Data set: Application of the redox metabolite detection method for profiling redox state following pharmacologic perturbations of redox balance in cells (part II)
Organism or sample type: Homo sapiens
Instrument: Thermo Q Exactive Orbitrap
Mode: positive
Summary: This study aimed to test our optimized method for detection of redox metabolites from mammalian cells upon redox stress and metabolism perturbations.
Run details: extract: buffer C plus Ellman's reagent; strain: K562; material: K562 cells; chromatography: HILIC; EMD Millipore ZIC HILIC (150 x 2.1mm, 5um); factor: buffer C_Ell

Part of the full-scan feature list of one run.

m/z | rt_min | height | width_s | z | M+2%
139.018 | 13.13 | 5.4e4 | 122 | - | -
257.153 | 13.13 | 5.1e4 | 9 | - | -
282.221 | 13.13 | 5.0e4 | 13 | - | -
779.973 | 13.13 | 4.8e4 | 9 | - | -
933.998 | 13.17 | 1.5e5 | 9 | - | -
988.467 | 13.17 | 1.3e5 | 13 | - | -
137.065 | 13.21 | 1.1e5 | 13 | - | -
487.213 | 13.21 | 9.0e4 | 20 | - | -
203.150 | 13.21 | 5.7e4 | 24 | - | -
589.943 | 13.21 | 5.5e4 | 17 | - | -
710.648 | 13.21 | 4.8e4 | 11 | - | -
660.054 | 13.24 | 1.5e5 | 9 | - | -
621.819 | 13.24 | 7.0e4 | 22 | - | -
455.080 | 13.24 | 5.8e4 | 11 | - | -
325.160 | 13.28 | 1.2e5 | 22 | - | -
143.039 | 13.28 | 7.2e4 | 72 | - | -
218.984 | 13.28 | 6.7e4 | 37 | - | -
164.930 | 13.32 | 2.0e5 | 24 | - | -
128.953 | 13.35 | 2.0e5 | 22 | - | -
715.142 | 13.35 | 1.1e5 | 26 | - | -
186.912 | 13.35 | 6.0e4 | 15 | - | -
172.133 | 13.35 | 4.8e4 | 13 | - | -
714.892 | 13.39 | 5.3e5 | 39 | - | -
988.644 | 13.39 | 1.4e5 | 15 | - | -
147.162 | 13.39 | 1.3e5 | 11 | - | -
659.516 | 13.39 | 9.5e4 | 11 | - | -
715.226 | 13.39 | 8.1e4 | 11 | - | -
356.157 | 13.39 | 7.5e4 | 41 | - | -
139.075 | 13.39 | 7.3e4 | 33 | - | -
129.138 | 13.42 | 1.0e6 | 13 | - | -
779.608 | 13.42 | 3.8e5 | 39 | - | -
137.076 | 13.42 | 1.9e5 | 26 | - | -
857.568 | 13.42 | 1.7e5 | 24 | - | -
100.112 | 13.42 | 5.3e4 | 17 | - | -
779.700 | 13.46 | 3.0e5 | 33 | - | -
715.058 | 13.46 | 2.3e5 | 26 | - | -
138.068 | 13.46 | 2.0e5 | 31 | - | -
857.467 | 13.46 | 1.9e5 | 28 | - | -
137.075 | 13.46 | 1.6e5 | 31 | - | -
659.593 | 13.46 | 1.5e5 | 28 | - | -
857.367 | 13.46 | 9.8e4 | 55 | - | -
209.074 | 13.46 | 6.6e4 | 31 | - | -
137.113 | 13.46 | 6.3e4 | 11 | - | -
714.642 | 13.50 | 7.6e5 | 46 | - | -
659.824 | 13.50 | 3.6e5 | 24 | - | -
289.053 | 13.50 | 2.8e5 | 28 | - | -
714.390 | 13.50 | 1.7e5 | 42 | - | -
189.134 | 13.50 | 1.7e5 | 22 | - | -
255.097 | 13.50 | 1.5e5 | 39 | - | -
670.102 | 13.50 | 1.5e5 | 20 | - | -
779.972 | 13.50 | 1.4e5 | 17 | - | -
231.069 | 13.50 | 1.3e5 | 33 | - | -
225.052 | 13.50 | 1.2e5 | 28 | - | -
612.765 | 13.50 | 1.1e5 | 28 | - | -
952.631 | 13.50 | 9.8e4 | 15 | - | -
487.108 | 13.50 | 8.7e4 | 22 | - | -
185.069 | 13.50 | 8.4e4 | 11 | - | -
409.012 | 13.50 | 7.7e4 | 11 | - | -
90.091 | 13.50 | 7.4e4 | 13 | - | -
305.018 | 13.50 | 6.5e4 | 17 | - | -
266.078 | 13.50 | 5.5e4 | 28 | - | -
174.128 | 13.50 | 4.9e4 | 31 | - | -
167.106 | 13.50 | 4.7e4 | 24 | - | -
714.725 | 13.53 | 1.1e6 | 28 | - | -
191.076 | 13.53 | 9.8e5 | 20 | 1 | -
129.102 | 13.53 | 8.4e5 | 20 | - | -
714.558 | 13.53 | 6.6e5 | 31 | - | -
218.186 | 13.53 | 6.1e5 | 61 | 1 | -
714.475 | 13.53 | 5.1e5 | 28 | 3 | -
779.426 | 13.53 | 3.3e5 | 26 | - | -
779.790 | 13.53 | 3.2e5 | 15 | - | -
659.747 | 13.53 | 3.2e5 | 17 | - | -
659.900 | 13.53 | 2.7e5 | 31 | - | -
293.217 | 13.53 | 2.2e5 | 15 | - | -
311.035 | 13.53 | 2.1e5 | 26 | - | -
147.106 | 13.53 | 2.1e5 | 15 | - | -
226.086 | 13.53 | 1.9e5 | 24 | - | -
509.090 | 13.53 | 1.4e5 | 17 | - | -
128.070 | 13.53 | 1.1e5 | 41 | - | -
387.029 | 13.53 | 1.1e5 | 26 | - | -
283.036 | 13.53 | 8.9e4 | 28 | - | -
429.141 | 13.53 | 8.6e4 | 17 | - | -
212.105 | 13.53 | 8.3e4 | 20 | - | -
612.621 | 13.53 | 8.3e4 | 9 | - | -
353.146 | 13.53 | 7.3e4 | 13 | - | -
413.163 | 13.53 | 7.1e4 | 11 | - | -
531.073 | 13.53 | 7.1e4 | 11 | - | -
267.112 | 13.53 | 6.7e4 | 26 | - | -
177.091 | 13.53 | 5.4e4 | 39 | - | -
267.059 | 13.53 | 5.1e4 | 24 | - | -
451.123 | 13.53 | 5.1e4 | 11 | - | -
193.133 | 13.53 | 4.6e4 | 15 | - | -
84.081 | 13.57 | 8.9e5 | 20 | - | -
714.976 | 13.57 | 4.1e5 | 41 | - | -
355.154 | 13.57 | 4.0e5 | 72 | - | -
779.517 | 13.57 | 3.3e5 | 28 | - | -
399.144 | 13.57 | 2.7e5 | 37 | 1 | -
659.670 | 13.57 | 2.2e5 | 22 | - | -
659.978 | 13.57 | 1.9e5 | 22 | - | -
137.066 | 13.57 | 1.8e5 | 26 | - | -
612.694 | 13.57 | 1.2e5 | 17 | - | -
359.164 | 13.57 | 1.2e5 | 15 | - | -
112.076 | 13.57 | 9.7e4 | 15 | - | -
210.108 | 13.57 | 8.9e4 | 22 | - | -
337.169 | 13.57 | 7.2e4 | 11 | - | -
191.102 | 13.57 | 6.4e4 | 20 | - | -
337.181 | 13.57 | 5.4e4 | 9 | - | -
223.063 | 13.57 | 4.7e4 | 17 | - | -
137.103 | 13.61 | 4.7e5 | 17 | - | -
148.110 | 13.61 | 2.5e5 | 20 | - | -
331.164 | 13.61 | 1.1e5 | 20 | - | -
137.066 | 13.61 | 1.0e5 | 9 | - | -
315.187 | 13.61 | 7.0e4 | 15 | - | -
130.105 | 13.61 | 5.4e4 | 15 | - | -
155.127 | 13.64 | 9.7e5 | 20 | - | -
304.065 | 13.64 | 6.0e5 | 15 | - | -
468.181 | 13.64 | 4.7e5 | 13 | - | -
147.119 | 13.64 | 2.0e5 | 13 | - | -
149.117 | 13.64 | 1.7e5 | 24 | - | -
276.071 | 13.64 | 1.6e5 | 13 | - | -
130.091 | 13.64 | 1.1e5 | 17 | - | -
512.146 | 13.64 | 1.0e5 | 11 | - | -
506.129 | 13.64 | 8.0e4 | 11 | - | -
490.164 | 13.64 | 5.2e4 | 9 | - | -
98.984 | 13.64 | 4.9e4 | 13 | - | -
367.134 | 13.68 | 4.7e5 | 13 | - | -
366.040 | 13.68 | 4.5e5 | 15 | 1 | -
665.127 | 13.68 | 2.1e5 | 11 | - | -
612.836 | 13.68 | 1.7e5 | 22 | - | -
857.267 | 13.68 | 1.7e5 | 11 | - | -
360.032 | 13.68 | 1.5e5 | 11 | - | -
286.055 | 13.68 | 1.4e5 | 15 | - | -
464.018 | 13.68 | 1.4e5 | 15 | - | -
388.022 | 13.68 | 1.2e5 | 17 | - | -
952.851 | 13.68 | 1.0e5 | 7 | - | -
660.131 | 13.68 | 9.5e4 | 9 | - | -
258.060 | 13.68 | 9.2e4 | 11 | - | -
485.999 | 13.68 | 8.9e4 | 9 | - | -
621.819 | 13.68 | 8.4e4 | 15 | - | -
555.146 | 13.68 | 8.2e4 | 9 | - | -
154.123 | 13.68 | 7.5e4 | 9 | - | -
952.741 | 13.68 | 6.8e4 | 11 | - | -
146.171 | 13.68 | 5.8e4 | 13 | - | -
357.252 | 13.68 | 5.0e4 | 9 | - | -
82.014 | 13.68 | 4.9e4 | 20 | - | -
125.036 | 13.68 | 4.9e4 | 11 | - | -
715.144 | 13.72 | 1.3e5 | 9 | - | -
147.162 | 13.72 | 1.3e5 | 26 | - | -
933.780 | 13.72 | 8.0e4 | 9 | - | -
174.124 | 13.72 | 5.5e4 | 11 | - | -
143.106 | 13.72 | 5.3e4 | 11 | - | -
178.122 | 13.72 | 4.6e4 | 13 | - | -
233.124 | 13.75 | 1.0e5 | 11 | - | -
220.133 | 13.75 | 7.3e4 | 55 | - | -
172.133 | 13.75 | 6.3e4 | 17 | - | -
166.086 | 13.75 | 6.2e4 | 24 | - | -
448.363 | 13.75 | 5.2e4 | 13 | - | -
304.247 | 13.79 | 9.4e4 | 192 | - | -
143.039 | 13.79 | 8.9e4 | 31 | - | -
146.159 | 13.79 | 6.6e4 | 15 | - | -
203.006 | 13.79 | 5.6e4 | 11 | - | -
164.930 | 13.82 | 1.9e5 | 15 | - | -
262.906 | 13.82 | 8.6e4 | 17 | - | -
428.275 | 13.82 | 7.1e4 | 17 | - | -
218.984 | 13.82 | 6.8e4 | 11 | - | -
127.061 | 13.82 | 6.2e4 | 20 | - | -
84.044 | 13.82 | 6.1e4 | 26 | - | -
177.957 | 13.82 | 6.0e4 | 13 | - | -
90.091 | 13.82 | 5.2e4 | 11 | - | -
139.018 | 13.82 | 5.0e4 | 11 | - | -
113.107 | 13.82 | 4.9e4 | 9 | - | -
357.282 | 13.82 | 4.6e4 | 13 | - | -
128.953 | 13.86 | 2.6e5 | 15 | - | -
251.185 | 13.86 | 8.7e4 | 13 | - | -
215.223 | 13.86 | 8.6e4 | 41 | - | -
148.060 | 13.86 | 8.1e4 | 20 | - | -
278.202 | 13.86 | 6.1e4 | 13 | - | -
125.036 | 13.86 | 5.8e4 | 13 | - | -
186.912 | 13.86 | 5.2e4 | 9 | - | -
174.128 | 13.86 | 4.9e4 | 15 | - | -
217.950 | 13.86 | 4.8e4 | 11 | - | -
828.422 | 13.90 | 1.3e5 | 9 | - | -
162.929 | 13.90 | 5.7e4 | 15 | - | -
317.059 | 13.93 | 2.8e5 | 13 | - | -
70.065 | 13.93 | 2.3e5 | 11 | - | -
203.223 | 13.93 | 2.1e5 | 44 | - | -
714.390 | 13.93 | 1.5e5 | 13 | - | -
259.075 | 13.93 | 8.7e4 | 9 | - | -
333.024 | 13.93 | 8.5e4 | 9 | - | -
172.152 | 13.93 | 7.9e4 | 189 | - | -
155.106 | 13.93 | 6.7e4 | 24 | - | -
277.198 | 13.97 | 5.7e5 | 536 | - | -
112.112 | 13.97 | 4.0e5 | 54 | - | -
266.966 | 13.97 | 1.1e5 | 50 | - | -
391.283 | 13.97 | 1.0e5 | 20 | - | -
241.064 | 13.97 | 9.3e4 | 9 | - | -
130.142 | 13.97 | 9.3e4 | 46 | - | -
339.041 | 13.97 | 8.5e4 | 9 | - | -
179.090 | 14.01 | 3.4e5 | 37 | - | -
469.189 | 14.01 | 2.4e5 | 30 | - | -
